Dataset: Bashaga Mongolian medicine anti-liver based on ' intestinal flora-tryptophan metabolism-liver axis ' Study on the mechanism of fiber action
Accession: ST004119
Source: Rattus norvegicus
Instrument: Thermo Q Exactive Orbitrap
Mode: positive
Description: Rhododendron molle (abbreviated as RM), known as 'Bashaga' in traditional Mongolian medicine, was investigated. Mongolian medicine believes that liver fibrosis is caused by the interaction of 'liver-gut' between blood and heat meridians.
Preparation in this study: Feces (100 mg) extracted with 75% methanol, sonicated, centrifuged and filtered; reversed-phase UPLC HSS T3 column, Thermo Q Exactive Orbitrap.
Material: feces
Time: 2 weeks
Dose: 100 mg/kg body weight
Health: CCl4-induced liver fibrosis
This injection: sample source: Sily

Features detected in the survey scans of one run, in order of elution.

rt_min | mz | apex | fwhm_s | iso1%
6.81 | 484.2407 | 1.7e5 | 17 | -
6.81 | 291.1847 | 1.5e5 | 11 | -
6.81 | 117.9598 | 1.4e5 | 37 | -
6.81 | 139.0754 | 1.3e5 | 28 | -
6.84 | 284.2946 | 1.8e6 | 9 | -
6.84 | 377.3199 | 1.5e6 | 11 | 27
6.84 | 187.1481 | 1.4e6 | 11 | 15
6.84 | 173.1325 | 1.4e6 | 11 | -
6.84 | 251.1640 | 1.3e6 | 11 | -
6.84 | 201.1637 | 1.3e6 | 11 | -
6.84 | 395.3307 | 1.3e6 | 17 | 31
6.84 | 175.1482 | 1.2e6 | 11 | -
6.84 | 665.4591 | 1.1e6 | 11 | 38
6.84 | 145.1012 | 7.6e5 | 13 | -
6.84 | 265.1796 | 6.9e5 | 9 | -
6.84 | 231.1378 | 6.7e5 | 11 | -
6.84 | 513.3551 | 6.6e5 | 52 | 42
6.84 | 275.2004 | 5.9e5 | 20 | -
6.84 | 517.3502 | 5.3e5 | 33 | 28
6.84 | 207.1380 | 4.9e5 | 17 | -
6.84 | 449.2874 | 4.9e5 | 13 | -
6.84 | 357.1671 | 4.6e5 | 9 | -
6.84 | 199.1481 | 4.5e5 | 9 | -
6.84 | 359.2578 | 4.5e5 | 11 | -
6.84 | 259.1691 | 3.5e5 | 9 | -
6.84 | 473.2885 | 3.5e5 | 11 | -
6.84 | 612.3216 | 3.3e5 | 30 | 39
6.84 | 516.3045 | 3.0e5 | 13 | -
6.84 | 205.1222 | 2.9e5 | 11 | -
6.84 | 231.2108 | 2.8e5 | 17 | -
6.84 | 493.3139 | 2.7e5 | 17 | -
6.84 | 412.3276 | 2.5e5 | 17 | -
6.84 | 517.3129 | 2.4e5 | 15 | -
6.84 | 414.2693 | 2.3e5 | 9 | -
6.84 | 491.2981 | 1.8e5 | 11 | -
6.84 | 327.2528 | 1.6e5 | 17 | -
6.84 | 236.1726 | 1.6e5 | 24 | -
6.84 | 435.3101 | 1.5e5 | 17 | -
6.88 | 494.3239 | 1.8e6 | 11 | 23
6.88 | 471.3466 | 1.1e6 | 15 | -
6.88 | 401.3422 | 1.1e6 | 17 | 21
6.88 | 105.0339 | 9.7e5 | 9 | -
6.88 | 235.1328 | 7.9e5 | 15 | -
6.88 | 495.3078 | 7.2e5 | 9 | -
6.88 | 463.3416 | 5.4e5 | 17 | 28
6.88 | 471.3102 | 5.4e5 | 15 | -
6.88 | 409.3101 | 5.4e5 | 11 | 33
6.88 | 586.3353 | 4.5e5 | 11 | -
6.88 | 529.3506 | 3.6e5 | 41 | -
6.88 | 181.0647 | 2.9e5 | 9 | -
6.88 | 346.3101 | 2.4e5 | 11 | -
6.88 | 417.3001 | 1.9e5 | 13 | -
6.88 | 433.2946 | 1.7e5 | 43 | -
6.88 | 130.1642 | 1.6e5 | 20 | -
6.88 | 360.2270 | 1.6e5 | 37 | -
6.88 | 204.1828 | 1.5e5 | 13 | -
6.88 | 230.1400 | 1.3e5 | 35 | -
6.91 | 326.3779 | 2.0e6 | 9 | -
6.91 | 249.1847 | 1.1e6 | 11 | -
6.91 | 516.4411 | 5.5e5 | 9 | -
6.91 | 353.2473 | 5.5e5 | 11 | -
6.91 | 311.6980 | 5.4e5 | 15 | 41
6.91 | 468.2591 | 4.3e5 | 13 | -
6.91 | 469.2924 | 4.3e5 | 11 | -
6.91 | 489.3569 | 3.1e5 | 43 | -
6.95 | 411.2890 | 5.1e5 | 15 | -
6.95 | 220.1542 | 2.6e5 | 43 | -
6.95 | 329.2473 | 2.0e5 | 15 | -
6.95 | 419.3514 | 1.9e5 | 9 | -
6.95 | 268.2997 | 1.6e5 | 11 | -
7.02 | 400.3417 | 1.6e6 | 11 | -
7.02 | 300.3259 | 1.1e6 | 13 | 28
7.02 | 387.3254 | 5.5e5 | 11 | -
7.02 | 369.3150 | 2.9e5 | 9 | -
7.06 | 233.1899 | 2.2e6 | 9 | -
7.06 | 391.3356 | 1.9e6 | 9 | 30
7.06 | 193.1587 | 1.4e6 | 11 | -
7.06 | 251.1276 | 1.0e6 | 11 | -
7.06 | 191.1793 | 8.6e5 | 11 | -
7.06 | 205.1586 | 8.4e5 | 11 | -
7.06 | 277.1797 | 8.3e5 | 11 | -
7.06 | 397.3463 | 7.2e5 | 15 | -
7.06 | 325.2372 | 6.8e5 | 9 | -
7.06 | 301.2524 | 6.7e5 | 9 | -
7.06 | 261.2211 | 6.7e5 | 9 | -
7.06 | 317.2836 | 6.4e5 | 9 | -
7.06 | 449.2871 | 5.0e5 | 28 | -
7.06 | 245.1898 | 4.9e5 | 11 | -
7.06 | 207.1744 | 4.6e5 | 9 | -
7.06 | 299.2731 | 4.6e5 | 9 | -
7.06 | 158.9861 | 4.5e5 | 86 | -
7.06 | 247.2054 | 4.4e5 | 9 | -
7.06 | 259.2052 | 3.9e5 | 15 | -
7.06 | 309.2420 | 3.7e5 | 13 | -
7.06 | 327.2679 | 3.4e5 | 11 | -
7.06 | 283.2419 | 3.0e5 | 11 | -
7.06 | 458.3709 | 3.0e5 | 13 | -
7.06 | 179.1430 | 2.9e5 | 17 | -
7.06 | 367.2456 | 2.6e5 | 24 | -
7.06 | 631.3585 | 2.4e5 | 35 | -
7.06 | 125.0963 | 2.2e5 | 11 | -
7.06 | 207.0174 | 2.1e5 | 74 | -
7.06 | 313.2524 | 2.0e5 | 11 | -
7.06 | 166.9908 | 1.7e5 | 45 | -
7.06 | 251.2004 | 1.5e5 | 11 | -
7.06 | 108.0232 | 1.5e5 | 13 | -
7.06 | 200.2499 | 1.5e5 | 41 | -
7.06 | 114.0169 | 1.5e5 | 11 | -
7.06 | 203.9711 | 1.4e5 | 13 | -
7.09 | 316.3208 | 2.0e6 | 11 | 23
7.09 | 330.3364 | 1.5e6 | 9 | -
7.09 | 427.2076 | 8.3e5 | 11 | -
7.09 | 551.3586 | 7.8e5 | 9 | -
7.09 | 429.2612 | 6.9e5 | 7 | -
7.09 | 515.2964 | 6.2e5 | 13 | -
7.09 | 337.2365 | 5.1e5 | 13 | -
7.09 | 281.2474 | 4.7e5 | 13 | -
7.09 | 471.3099 | 4.5e5 | 30 | -
7.09 | 573.3406 | 4.4e5 | 7 | -
7.09 | 200.2470 | 4.1e5 | 65 | -
7.09 | 421.3088 | 3.8e5 | 11 | -
7.09 | 183.0100 | 3.7e5 | 65 | -
7.09 | 184.0030 | 3.2e5 | 22 | -
7.09 | 110.5221 | 3.0e5 | 13 | -
7.09 | 407.2789 | 3.0e5 | 17 | -
7.09 | 201.9756 | 2.9e5 | 13 | -
7.09 | 263.2368 | 2.9e5 | 11 | -
7.09 | 381.3487 | 2.5e5 | 9 | -
7.09 | 186.9811 | 2.4e5 | 37 | -
7.09 | 674.4672 | 2.4e5 | 11 | -
7.09 | 423.3617 | 2.4e5 | 24 | -
7.09 | 371.2402 | 2.4e5 | 9 | -
7.09 | 383.2940 | 2.0e5 | 11 | -
7.09 | 195.9936 | 2.0e5 | 39 | -
7.09 | 178.9908 | 1.9e5 | 48 | -
7.09 | 437.3044 | 1.9e5 | 11 | -
7.09 | 336.2378 | 1.7e5 | 63 | -
7.09 | 384.2379 | 1.7e5 | 39 | -
7.09 | 399.2122 | 1.7e5 | 11 | -
7.09 | 201.2354 | 1.7e5 | 24 | -
7.09 | 331.2064 | 1.6e5 | 20 | -
7.09 | 151.0353 | 1.5e5 | 43 | -
7.09 | 398.3135 | 1.4e5 | 11 | -
7.13 | 455.3150 | 1.2e6 | 11 | 36
7.13 | 427.2842 | 3.8e5 | 11 | -
7.13 | 200.2295 | 3.6e5 | 17 | -
7.13 | 140.9912 | 2.4e5 | 46 | -
7.13 | 466.3524 | 2.2e5 | 9 | -
7.13 | 112.5200 | 2.0e5 | 17 | -
7.13 | 383.3669 | 1.9e5 | 37 | -
7.13 | 397.3824 | 1.5e5 | 37 | -
7.17 | 431.3154 | 1.4e6 | 17 | -
7.17 | 298.3101 | 6.4e5 | 11 | -
7.17 | 487.3410 | 5.2e5 | 21 | -
7.17 | 670.3631 | 2.5e5 | 13 | -
7.20 | 411.3575 | 1.4e6 | 15 | -
7.20 | 451.3199 | 1.2e6 | 8 | -
7.20 | 469.3309 | 1.2e6 | 11 | -
7.20 | 265.1797 | 4.8e5 | 19 | -
7.20 | 409.2948 | 3.4e5 | 36 | -
7.20 | 217.1587 | 3.0e5 | 39 | -
7.24 | 395.3306 | 2.1e6 | 15 | 28
7.24 | 473.3234 | 1.9e6 | 10 | -
7.24 | 467.2768 | 1.8e6 | 15 | 18
7.24 | 468.3681 | 1.7e6 | 8 | -
7.24 | 502.2923 | 1.7e6 | 8 | 38
7.24 | 485.2871 | 1.3e6 | 15 | -
7.24 | 185.1324 | 1.0e6 | 13 | -
7.24 | 358.3310 | 9.8e5 | 10 | -
7.24 | 665.4593 | 9.6e5 | 15 | -
7.24 | 170.0964 | 8.6e5 | 26 | -
7.24 | 248.1481 | 8.4e5 | 12 | -
7.24 | 620.2975 | 8.0e5 | 10 | -
7.24 | 233.1534 | 7.4e5 | 13 | -
7.24 | 377.3202 | 6.6e5 | 15 | -
7.24 | 132.0808 | 5.5e5 | 13 | -
7.24 | 191.1427 | 4.7e5 | 10 | -
7.24 | 171.1167 | 3.3e5 | 17 | -
7.24 | 437.3259 | 3.0e5 | 28 | -
7.27 | 192.0654 | 2.2e6 | 10 | -
7.27 | 249.1847 | 2.2e6 | 10 | -
7.27 | 187.1480 | 1.9e6 | 10 | -
7.27 | 173.1325 | 1.8e6 | 8 | -
7.27 | 398.3049 | 1.8e6 | 8 | -
7.27 | 456.3076 | 1.7e6 | 8 | -
7.27 | 107.0859 | 1.7e6 | 6 | -
7.27 | 211.1479 | 1.7e6 | 8 | -
7.27 | 131.0856 | 1.7e6 | 10 | -
7.27 | 838.5033 | 1.6e6 | 10 | -
7.27 | 177.1274 | 1.6e6 | 10 | -
7.27 | 229.1585 | 1.6e6 | 10 | -
7.27 | 287.2002 | 1.5e6 | 10 | -
7.27 | 167.1066 | 1.5e6 | 10 | -
7.27 | 105.0703 | 1.5e6 | 10 | -
7.27 | 393.2991 | 1.5e6 | 8 | -
7.27 | 222.1568 | 1.5e6 | 6 | -
7.27 | 488.2455 | 1.5e6 | 10 | 23
7.27 | 225.1637 | 1.5e6 | 8 | -
7.27 | 193.1223 | 1.4e6 | 8 | -
7.27 | 412.2734 | 1.3e6 | 10 | -
7.27 | 241.1950 | 1.3e6 | 10 | -
7.27 | 829.5538 | 1.3e6 | 10 | -
7.27 | 286.2558 | 1.3e6 | 15 | -
7.27 | 297.2572 | 1.2e6 | 8 | -
7.27 | 257.1534 | 1.2e6 | 12 | -
7.27 | 163.1117 | 1.2e6 | 8 | -
7.27 | 223.1691 | 1.1e6 | 10 | -
7.27 | 257.2259 | 1.1e6 | 10 | -
7.27 | 834.5074 | 1.1e6 | 10 | 52
7.27 | 599.3676 | 1.0e6 | 8 | -
7.27 | 217.1950 | 1.0e6 | 10 | -
7.27 | 564.3308 | 1.0e6 | 10 | 29
7.27 | 273.1848 | 1.0e6 | 8 | -
7.27 | 507.2693 | 9.8e5 | 10 | -
7.27 | 568.3396 | 9.5e5 | 8 | -
7.27 | 315.2320 | 9.4e5 | 10 | -
7.27 | 289.2160 | 9.1e5 | 8 | -
7.27 | 483.3084 | 9.0e5 | 12 | -
7.27 | 291.1955 | 8.5e5 | 13 | -
7.27 | 189.1272 | 8.3e5 | 10 | -
7.27 | 109.1010 | 7.9e5 | 11 | -
7.27 | 239.1429 | 7.8e5 | 10 | -
7.27 | 529.2720 | 7.0e5 | 10 | -
7.27 | 203.1429 | 6.8e5 | 10 | -
7.27 | 157.1012 | 6.6e5 | 8 | -
7.27 | 257.1896 | 3.4e5 | 13 | -
7.27 | 123.1170 | 3.1e5 | 49 | -
7.27 | 155.1065 | 3.1e5 | 13 | -
7.27 | 577.2328 | 2.9e5 | 15 | -
7.27 | 546.3211 | 2.8e5 | 8 | -
7.27 | 688.4468 | 2.8e5 | 15 | -
7.27 | 291.2320 | 2.7e5 | 8 | -
7.27 | 516.3735 | 2.4e5 | 41 | -
7.27 | 165.1274 | 2.4e5 | 30 | -
7.31 | 481.3286 | 2.0e6 | 10 | -
7.31 | 318.0981 | 1.0e6 | 8 | -
7.31 | 449.2663 | 8.5e5 | 19 | -
7.31 | 309.2054 | 8.2e5 | 10 | -
7.31 | 169.1222 | 7.1e5 | 10 | -
7.31 | 487.2873 | 6.6e5 | 19 | -
7.31 | 284.3309 | 6.2e5 | 10 | -
7.31 | 219.1378 | 6.1e5 | 17 | -
7.31 | 515.3348 | 5.7e5 | 15 | -
7.31 | 432.7862 | 5.5e5 | 8 | -
7.31 | 663.4441 | 5.2e5 | 17 | -
7.31 | 227.1791 | 5.1e5 | 8 | -
7.31 | 153.0910 | 3.2e5 | 12 | -
7.31 | 528.2634 | 2.7e5 | 10 | -
7.34 | 805.5579 | 1.7e6 | 13 | 60
7.34 | 865.5316 | 1.5e6 | 12 | 41
7.34 | 600.3573 | 1.1e6 | 13 | 26
7.34 | 371.2402 | 8.3e5 | 9 | -
7.34 | 405.3143 | 8.1e5 | 13 | -
7.34 | 331.2474 | 8.0e5 | 11 | -
7.34 | 398.2407 | 6.4e5 | 15 | -
7.34 | 529.2494 | 5.9e5 | 12 | -
7.34 | 516.2332 | 5.5e5 | 12 | -
7.34 | 477.3192 | 3.8e5 | 30 | -
7.34 | 475.3045 | 3.4e5 | 17 | -
7.34 | 213.1636 | 3.3e5 | 15 | -
7.34 | 137.0961 | 3.0e5 | 17 | -
7.38 | 415.1877 | 1.6e6 | 6 | -
7.38 | 437.1697 | 7.7e5 | 6 | -
7.38 | 299.2578 | 5.6e5 | 9 | -
7.38 | 499.3403 | 5.2e5 | 19 | -
7.38 | 670.3632 | 3.8e5 | 17 | -
7.38 | 324.2720 | 3.1e5 | 9 | -
7.38 | 466.2931 | 2.7e5 | 13 | -
7.38 | 414.3572 | 2.5e5 | 13 | -
7.38 | 444.3182 | 2.3e5 | 9 | -
7.38 | 335.2193 | 2.0e5 | 13 | -
7.38 | 527.3348 | 1.6e5 | 33 | -
7.41 | 503.3704 | 8.5e5 | 26 | 42
7.41 | 391.3353 | 7.2e5 | 6 | -
7.41 | 428.3242 | 6.1e5 | 6 | -
7.41 | 233.1898 | 5.9e5 | 9 | -
7.41 | 485.3240 | 5.8e5 | 11 | -
7.41 | 445.3313 | 5.7e5 | 11 | -
7.41 | 413.3043 | 5.2e5 | 11 | -
7.41 | 139.0179 | 3.7e5 | 59 | -
7.41 | 573.3173 | 1.9e5 | 24 | -
7.45 | 424.2820 | 1.4e6 | 11 | 23
7.45 | 441.3721 | 1.4e6 | 9 | 30
7.45 | 293.2108 | 9.8e5 | 15 | -
7.45 | 359.1849 | 7.2e5 | 13 | 34
7.45 | 498.3270 | 5.5e5 | 21 | -
7.45 | 437.3413 | 5.2e5 | 15 | 33
7.45 | 459.3831 | 4.2e5 | 7 | -
7.45 | 273.2574 | 4.1e5 | 9 | -
7.45 | 453.3359 | 3.3e5 | 17 | -
7.45 | 689.4001 | 2.3e5 | 31 | -
7.45 | 153.0109 | 1.8e5 | 68 | -
7.45 | 205.1950 | 1.3e5 | 9 | -
7.45 | 235.2054 | 1.3e5 | 13 | -
7.48 | 358.3677 | 5.3e5 | 9 | -
7.48 | 391.2454 | 3.4e5 | 15 | -
7.48 | 152.9949 | 2.1e5 | 83 | -
7.52 | 313.2733 | 2.1e6 | 26 | 21
7.52 | 411.3255 | 1.4e6 | 11 | 37
7.52 | 393.3146 | 1.0e6 | 11 | 24
7.52 | 281.2473 | 8.4e5 | 17 | -
7.52 | 381.3149 | 7.6e5 | 11 | -
7.52 | 417.2960 | 6.7e5 | 9 | -
7.52 | 263.2368 | 6.0e5 | 11 | -
7.52 | 353.2665 | 5.2e5 | 9 | -
7.52 | 506.3837 | 3.9e5 | 9 | -
7.52 | 314.3051 | 2.9e5 | 9 | -
7.52 | 386.3260 | 2.7e5 | 9 | -
7.52 | 128.9509 | 2.5e5 | 61 | -
7.52 | 399.2861 | 2.2e5 | 9 | -
7.52 | 360.2273 | 1.4e5 | 24 | -
7.52 | 154.0050 | 1.3e5 | 42 | -
7.56 | 326.3778 | 8.9e5 | 9 | -
7.56 | 421.3096 | 8.0e5 | 11 | -
7.56 | 297.2324 | 4.2e5 | 9 | -
7.56 | 419.3522 | 3.3e5 | 20 | -
7.56 | 449.3261 | 3.2e5 | 11 | -
7.56 | 195.0805 | 3.1e5 | 7 | -
7.56 | 508.3397 | 3.0e5 | 9 | -
7.56 | 112.5197 | 2.8e5 | 11 | -
7.56 | 456.3187 | 2.6e5 | 11 | -
7.56 | 457.2957 | 2.6e5 | 17 | -
7.56 | 209.0960 | 2.6e5 | 9 | -
7.56 | 125.9864 | 2.4e5 | 55 | -
7.56 | 662.4474 | 1.7e5 | 13 | -
7.56 | 201.2331 | 1.6e5 | 105 | -
7.59 | 417.3361 | 1.5e6 | 11 | 28
7.59 | 401.3414 | 1.1e6 | 11 | -
7.59 | 407.3302 | 5.4e5 | 11 | -
7.59 | 437.3050 | 3.0e5 | 13 | -
7.59 | 441.3006 | 3.0e5 | 22 | -
7.59 | 439.2836 | 2.3e5 | 17 | -
7.59 | 314.3416 | 2.0e5 | 9 | -
7.59 | 618.4207 | 2.0e5 | 15 | -
7.59 | 573.3384 | 1.6e5 | 15 | -
7.63 | 462.2976 | 1.5e6 | 9 | 27
7.63 | 426.3434 | 7.1e5 | 11 | -
7.63 | 470.3681 | 4.2e5 | 9 | -
7.63 | 184.0029 | 1.8e5 | 48 | -
7.67 | 399.3256 | 2.1e6 | 15 | 25
7.67 | 485.2491 | 1.0e6 | 13 | 23
7.67 | 466.3350 | 9.3e5 | 9 | 33
7.67 | 307.2264 | 5.3e5 | 13 | -
7.67 | 488.3169 | 4.5e5 | 9 | 42
7.67 | 507.2312 | 3.9e5 | 11 | -
7.67 | 546.3562 | 3.7e5 | 11 | -
7.67 | 325.2370 | 3.6e5 | 15 | -
7.67 | 574.3948 | 1.6e5 | 22 | -
7.67 | 140.9512 | 1.4e5 | 105 | -
7.70 | 347.2206 | 8.7e5 | 9 | -
7.70 | 446.3086 | 6.2e5 | 9 | 39
7.70 | 404.2828 | 4.5e5 | 7 | -
7.70 | 382.3167 | 4.2e5 | 11 | -
7.70 | 333.2422 | 4.1e5 | 7 | -
7.70 | 165.0911 | 4.0e5 | 11 | -
7.70 | 370.1885 | 3.1e5 | 15 | -
7.70 | 153.1274 | 3.0e5 | 13 | -
7.70 | 293.1745 | 2.8e5 | 9 | -
7.70 | 139.1117 | 2.8e5 | 13 | -
7.70 | 185.1538 | 2.5e5 | 13 | -
7.70 | 157.1224 | 2.4e5 | 11 | -
7.70 | 143.1067 | 1.9e5 | 11 | -
7.70 | 158.9614 | 1.8e5 | 61 | -
7.70 | 113.0349 | 1.4e5 | 63 | -
7.70 | 890.4932 | 1.3e5 | 11 | -
7.74 | 436.2820 | 2.2e6 | 9 | -
7.74 | 295.2267 | 1.2e6 | 13 | -
7.74 | 683.5057 | 1.1e6 | 9 | 39
7.74 | 644.4209 | 1.1e6 | 13 | 42
7.74 | 421.3459 | 7.7e5 | 9 | -
7.74 | 504.3082 | 7.0e5 | 7 | 22
7.74 | 333.2035 | 5.2e5 | 11 | -
7.74 | 167.1431 | 3.2e5 | 9 | -
7.74 | 181.1588 | 3.1e5 | 9 | -
7.74 | 273.2212 | 3.0e5 | 11 | -
7.74 | 199.1693 | 2.6e5 | 9 | -
7.74 | 171.1380 | 2.5e5 | 11 | -
7.74 | 365.3202 | 2.4e5 | 15 | -
7.74 | 313.2371 | 1.9e5 | 20 | -
7.74 | 746.4886 | 1.6e5 | 15 | -
7.74 | 415.3571 | 1.4e5 | 28 | -
7.78 | 102.5359 | 2.2e5 | 55 | -
7.81 | 383.3307 | 1.3e6 | 15 | 34
7.81 | 371.2585 | 9.2e5 | 9 | -
7.81 | 339.2891 | 8.2e5 | 26 | 26
7.81 | 357.2990 | 4.5e5 | 9 | -
7.81 | 197.1536 | 3.7e5 | 15 | -
7.81 | 200.2012 | 2.8e5 | 20 | -
7.81 | 459.3105 | 2.6e5 | 15 | -
7.81 | 407.2943 | 2.5e5 | 13 | -
7.81 | 265.2525 | 2.5e5 | 9 | -
7.81 | 195.9936 | 2.2e5 | 111 | -
7.81 | 162.0550 | 1.3e5 | 17 | -
7.85 | 658.3997 | 8.2e5 | 13 | 36
7.85 | 411.3620 | 7.3e5 | 42 | -
7.85 | 413.3413 | 5.9e5 | 57 | -
7.85 | 291.1954 | 5.4e5 | 9 | -
7.85 | 300.2535 | 4.9e5 | 9 | -
7.85 | 200.2275 | 4.7e5 | 33 | -
7.85 | 309.2057 | 3.2e5 | 9 | -
